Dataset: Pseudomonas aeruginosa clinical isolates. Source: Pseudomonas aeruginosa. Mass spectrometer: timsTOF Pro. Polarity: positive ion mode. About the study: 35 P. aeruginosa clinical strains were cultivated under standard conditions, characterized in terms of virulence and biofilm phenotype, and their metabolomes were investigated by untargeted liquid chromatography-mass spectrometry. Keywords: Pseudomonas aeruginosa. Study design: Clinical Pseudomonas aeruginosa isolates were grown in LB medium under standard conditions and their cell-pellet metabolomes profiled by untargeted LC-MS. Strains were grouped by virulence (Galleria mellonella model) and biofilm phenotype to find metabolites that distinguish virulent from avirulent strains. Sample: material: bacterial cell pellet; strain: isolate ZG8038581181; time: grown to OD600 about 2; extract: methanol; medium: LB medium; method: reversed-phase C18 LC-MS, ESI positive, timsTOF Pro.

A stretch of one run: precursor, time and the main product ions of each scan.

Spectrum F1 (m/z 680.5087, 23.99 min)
abundant, >30%: 680.5076 | less abundant, 5-30%: 62.9808	102.1298	160.0766	165.1135	173.1073	194.1152	205.0584	226.9533	678.6802

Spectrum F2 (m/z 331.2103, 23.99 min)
abundant, >30%: 331.2081 | less abundant, 5-30%: 60.0420	89.0609	171.1051	184.1123	194.1168	203.1066	209.1157	258.1292	301.1616

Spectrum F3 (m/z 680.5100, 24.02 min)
abundant, >30%: 680.5093 | less abundant, 5-30%: 60.0444	81.0192	81.0306	174.1261	226.9493	678.6912 | low abundance, <5%: 156.1398	270.9857	362.1785

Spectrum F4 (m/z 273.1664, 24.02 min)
abundant, >30%: 273.1674 | less abundant, 5-30%: 109.1010	130.0629	145.0544	159.0711	160.0708	172.0747	184.0802	185.1194	204.0567

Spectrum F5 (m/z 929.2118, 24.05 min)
abundant, >30%: 929.2106 | less abundant, 5-30%: 73.0481	75.0448	226.9521	265.0175	268.9903	355.0694	357.0659	926.9909	927.6737

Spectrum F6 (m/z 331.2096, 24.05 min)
abundant, >30%: 331.2098 | less abundant, 5-30%: 73.0260	100.0753	144.0632	147.1169	158.0941	222.1297	258.1244	286.1459	301.1732

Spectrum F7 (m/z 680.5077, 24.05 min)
abundant, >30%: 680.5076 | less abundant, 5-30%: 101.0719	135.0037	165.1140	210.1093	350.2321	406.9529	678.6812	678.8149 | low abundance, <5%: 480.3200

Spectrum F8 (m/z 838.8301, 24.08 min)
abundant, >30%: 90.9765	226.9508	362.9252 | less abundant, 5-30%: 57.0707	158.9647	162.0495	227.9533	294.9375	430.9154	836.7871

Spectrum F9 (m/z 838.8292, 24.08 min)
abundant, >30%: 90.9763	226.9517	362.9264 | less abundant, 5-30%: 101.0697	158.9636	294.9373	430.9147 | low abundance, <5%: 156.9559	498.9130	566.8863

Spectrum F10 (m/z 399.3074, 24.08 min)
abundant, >30%: 81.0173	399.3093 | less abundant, 5-30%: 69.0440	108.0416	128.9550	137.0817	144.0797	148.9379	157.0891	287.1463

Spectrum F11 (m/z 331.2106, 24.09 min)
abundant, >30%: 331.2110 | less abundant, 5-30%: 144.0796	158.0971	159.0981	190.1235	238.1575	255.1666	263.1595	286.1820	315.1892

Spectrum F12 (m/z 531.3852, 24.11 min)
abundant, >30%: 531.3842 | less abundant, 5-30%: 85.9976	90.9771	134.0956	158.9648	190.0434	226.9512	277.1746	320.2510	430.3335

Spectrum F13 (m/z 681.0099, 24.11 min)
abundant, >30%: 681.0103 | less abundant, 5-30%: 90.9790	101.0694	108.0479	132.0799	165.1101	166.1142	194.1146	352.2385	679.4719

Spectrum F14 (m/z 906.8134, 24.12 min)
abundant, >30%: 90.9764	226.9513	430.9123 | less abundant, 5-30%: 156.9540	158.9633	294.9384	362.9274 | low abundance, <5%: 85.1004	355.2153	904.8437

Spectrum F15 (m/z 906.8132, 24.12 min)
abundant, >30%: 90.9765	158.9639	226.9519	362.9286 | less abundant, 5-30%: 91.9799	156.9551	294.9385	295.9569	430.9110	498.9041

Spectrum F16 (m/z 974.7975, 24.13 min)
abundant, >30%: 90.9763	158.9637	226.9515	430.9128 | less abundant, 5-30%: 156.9527	294.9338	362.9263	363.9300	498.8972	972.6825

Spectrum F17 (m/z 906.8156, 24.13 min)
abundant, >30%: 90.9762	226.9516 | less abundant, 5-30%: 156.9537	158.9656	228.9554	294.9359	360.8943	362.9265	430.9138	431.9180

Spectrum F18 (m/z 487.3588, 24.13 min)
abundant, >30%: 487.3618 | less abundant, 5-30%: 80.9465	81.0209	142.0628	148.1130	165.1131	194.1169	216.9219	226.9525	235.1408

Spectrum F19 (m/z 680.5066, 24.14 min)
abundant, >30%: 680.5100 | less abundant, 5-30%: 81.0186	90.9803	165.1151	226.9496	678.6854 | low abundance, <5%: 62.9817	209.1041	663.4424	678.5981

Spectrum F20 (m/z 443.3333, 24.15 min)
abundant, >30%: 443.3337 | less abundant, 5-30%: 59.0477	59.0600	83.0598	134.0938	145.1010	146.0491	160.0213	162.1298	435.2725

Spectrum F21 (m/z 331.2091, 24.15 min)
abundant, >30%: 331.2108 | less abundant, 5-30%: 91.0554	104.0604	117.0573	128.9538	165.0557	194.1133	258.1275	301.1691	315.1844

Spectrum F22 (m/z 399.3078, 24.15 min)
abundant, >30%: 399.3081 | less abundant, 5-30%: 81.0185	87.0035	94.0265	101.0700	115.0404	158.9635 | low abundance, <5%: 90.9749	120.0451	158.0926

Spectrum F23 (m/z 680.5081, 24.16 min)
abundant, >30%: 680.5104 | less abundant, 5-30%: 165.1119	174.1242	262.1788	678.4838 | low abundance, <5%: 101.0998	135.0043	156.1375	413.3232	678.6871

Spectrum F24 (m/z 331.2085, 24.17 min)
abundant, >30%: 331.2094 | less abundant, 5-30%: 104.9905	174.1235	197.0502	208.1126	209.1129	222.1278	258.1310	300.1608	301.1699

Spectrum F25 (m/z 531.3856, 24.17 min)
abundant, >30%: 531.3838 | less abundant, 5-30%: 226.9511 | low abundance, <5%: 90.9791	139.0771	214.1217	215.1694	284.2392	309.1722	349.2740	374.6864

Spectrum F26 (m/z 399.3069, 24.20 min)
abundant, >30%: 399.3078 | less abundant, 5-30%: 70.0650	81.0176	101.0696	123.0641	123.1166	150.0855	158.0963	158.9638	371.2576

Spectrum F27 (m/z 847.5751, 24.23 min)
abundant, >30%: 847.5756 | less abundant, 5-30%: 81.0175	90.9760	143.1259	174.1262	177.0487	258.1404	294.9366	345.1394	372.0996

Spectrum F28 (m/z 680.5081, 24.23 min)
abundant, >30%: 680.5084 | less abundant, 5-30%: 81.0183	90.9786	678.6996 | low abundance, <5%: 101.0686	127.1513	194.1160	229.1429	270.9775	343.2174

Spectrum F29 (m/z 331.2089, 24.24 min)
abundant, >30%: 331.2098 | less abundant, 5-30%: 98.9838	118.0639	144.0744	158.0966	185.1163	196.1169	258.1280	299.1517	316.1889

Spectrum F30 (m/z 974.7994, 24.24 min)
abundant, >30%: 90.9769	158.9649	294.9372	362.9241 | less abundant, 5-30%: 174.1248	226.9516	292.9326	430.9113	566.8841	972.7211

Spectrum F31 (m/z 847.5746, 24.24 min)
abundant, >30%: 847.5736 | less abundant, 5-30%: 90.9756	174.1287 | low abundance, <5%: 158.9639	189.0505	216.9238	226.9541	358.2491	383.0628	609.7488

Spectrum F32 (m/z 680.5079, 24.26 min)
abundant, >30%: 680.5095 | less abundant, 5-30%: 102.1268	194.1151	270.9713	657.4348	678.5950	678.6880 | low abundance, <5%: 213.0497	233.2126	609.5889

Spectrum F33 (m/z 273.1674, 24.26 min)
abundant, >30%: 273.1665 | less abundant, 5-30%: 65.0368	120.0467	121.1017	137.0625	159.0681	160.0749	172.0776	174.0755	205.0793

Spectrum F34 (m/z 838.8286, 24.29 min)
abundant, >30%: 90.9767	158.9640	226.9508	362.9277	430.9120 | less abundant, 5-30%: 81.0298	128.9521	232.0908	244.2073	295.9449

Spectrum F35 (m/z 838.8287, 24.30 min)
abundant, >30%: 90.9767	226.9516 | less abundant, 5-30%: 158.9645	174.1280	362.9280	430.9142	498.9018	566.8918	836.5739	837.0791

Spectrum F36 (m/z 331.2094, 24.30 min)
abundant, >30%: 331.2109 | less abundant, 5-30%: 57.0691	99.0801	144.0803	157.0873	158.0932	173.1172	194.1147	204.0815	240.2634

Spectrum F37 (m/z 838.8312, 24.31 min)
abundant, >30%: 90.9764	226.9502	362.9272 | less abundant, 5-30%: 158.9631	227.9591	294.9390	430.9135 | low abundance, <5%: 174.1282	251.1654	837.0770

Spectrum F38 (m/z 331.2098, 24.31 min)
abundant, >30%: 331.2090 | less abundant, 5-30%: 128.9533	156.9531	158.0933	171.1023	238.1566	285.1340	299.1519 | low abundance, <5%: 274.1405	300.1732

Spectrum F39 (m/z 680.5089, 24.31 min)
abundant, >30%: 680.5112 | less abundant, 5-30%: 123.0451	165.1115	471.3351	678.5865	678.6933 | low abundance, <5%: 90.9783	270.1841	273.0650	565.4830

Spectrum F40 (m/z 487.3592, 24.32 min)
abundant, >30%: 165.1120	487.3604 | less abundant, 5-30%: 81.0181	90.9765	158.9655	164.1038	166.1140	194.1153	195.1198	226.9589

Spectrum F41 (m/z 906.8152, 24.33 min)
abundant, >30%: 90.9771	226.9514	430.9144 | less abundant, 5-30%: 95.0550	122.0804	158.9646	362.9242	496.9004	498.9443	566.8923

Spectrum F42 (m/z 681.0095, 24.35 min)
abundant, >30%: 681.0110 | less abundant, 5-30%: 59.0600	85.9965	123.0625	165.1124	194.1166	226.9510	270.9891	679.4567	679.4896

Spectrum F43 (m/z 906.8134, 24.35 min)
abundant, >30%: 90.9767	158.9626	226.9515	362.9265	430.9126 | less abundant, 5-30%: 175.1169	210.0842	294.9407	376.1096	499.8942

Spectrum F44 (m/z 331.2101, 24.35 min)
abundant, >30%: 331.2105 | less abundant, 5-30%: 120.0914	128.9515	158.0986	182.0950	194.1159	195.1042	198.1320	231.0945	258.1255

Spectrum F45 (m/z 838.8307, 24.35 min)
abundant, >30%: 90.9769	226.9517 | less abundant, 5-30%: 156.9533	158.9645	294.9410	362.9277	430.9120	498.8979	836.5730	837.0762

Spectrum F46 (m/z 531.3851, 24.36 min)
abundant, >30%: 531.3865 | less abundant, 5-30%: 101.0713	207.0992	217.0858	226.9501	233.1198 | low abundance, <5%: 90.9806	91.0625	192.0271	304.2027

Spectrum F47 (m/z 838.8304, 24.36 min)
abundant, >30%: 90.9765	226.9515	362.9261	430.9142 | less abundant, 5-30%: 158.9645	294.9383	360.9189	363.9296	836.5753	837.0667

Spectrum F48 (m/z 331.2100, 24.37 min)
abundant, >30%: 331.2096 | less abundant, 5-30%: 88.0241	158.0942	182.0998	194.1203	209.1180	238.1614	285.1421	299.1513	316.1884

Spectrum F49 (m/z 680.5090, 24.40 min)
abundant, >30%: 680.5084 | less abundant, 5-30%: 81.0189	108.0442	135.0015	150.0904	165.1126	174.1252	175.1297	221.1340	352.2486

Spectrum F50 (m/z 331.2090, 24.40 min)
abundant, >30%: 331.2129 | less abundant, 5-30%: 90.9773	145.0483	156.0810	157.0884	194.1156	208.1105	222.1270	231.1041	300.1547

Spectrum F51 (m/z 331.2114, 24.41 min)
abundant, >30%: 331.2100 | less abundant, 5-30%: 118.0650	134.0970	144.1078	158.0980	194.1136	220.9854	258.1245	275.1534 | low abundance, <5%: 170.0959

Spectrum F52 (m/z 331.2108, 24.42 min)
abundant, >30%: 331.2122 | less abundant, 5-30%: 59.0482	67.0555	129.9879	158.0960	170.0953	184.1102	263.9532	299.1534	301.1701

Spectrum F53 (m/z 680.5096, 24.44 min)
abundant, >30%: 680.5101 | less abundant, 5-30%: 165.1116	194.1138	226.9492	247.2089	678.6021	678.6844 | low abundance, <5%: 123.0464	174.1313	204.0005

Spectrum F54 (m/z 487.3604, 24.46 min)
abundant, >30%: 487.3611 | less abundant, 5-30%: 80.9467	81.0182	90.9769	94.0261	156.9870	194.1148	224.1445	226.9532	265.1769

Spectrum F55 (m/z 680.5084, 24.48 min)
abundant, >30%: 680.5085 | less abundant, 5-30%: 98.0984	123.1164	165.1110	194.1164	226.9522	270.9740	537.4410	678.6940	678.8096

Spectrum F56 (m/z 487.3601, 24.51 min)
abundant, >30%: 487.3597 | less abundant, 5-30%: 90.9772	134.0206	165.1134	174.1338	176.0664	194.1161 | low abundance, <5%: 195.1193	200.0978	306.0970

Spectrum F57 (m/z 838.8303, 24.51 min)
abundant, >30%: 90.9769	226.9518	362.9269 | less abundant, 5-30%: 117.0896	158.9644	294.9383	363.9315	430.9172	737.4706	836.5747

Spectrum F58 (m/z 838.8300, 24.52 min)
abundant, >30%: 90.9770	158.9637	226.9507	362.9263 | less abundant, 5-30%: 227.9545	294.9432	430.9120	431.9184	836.5733	837.0765

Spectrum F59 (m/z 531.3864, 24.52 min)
abundant, >30%: 531.3860 | less abundant, 5-30%: 90.9766	101.0716	109.0996	198.1272	210.1275 | low abundance, <5%: 177.1133	203.0816	265.1772	402.2315

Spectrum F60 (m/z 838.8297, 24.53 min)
abundant, >30%: 90.9767	226.9521 | less abundant, 5-30%: 158.9641	175.1293	294.9393	362.9289	419.7711	430.9140	498.8996	836.7836
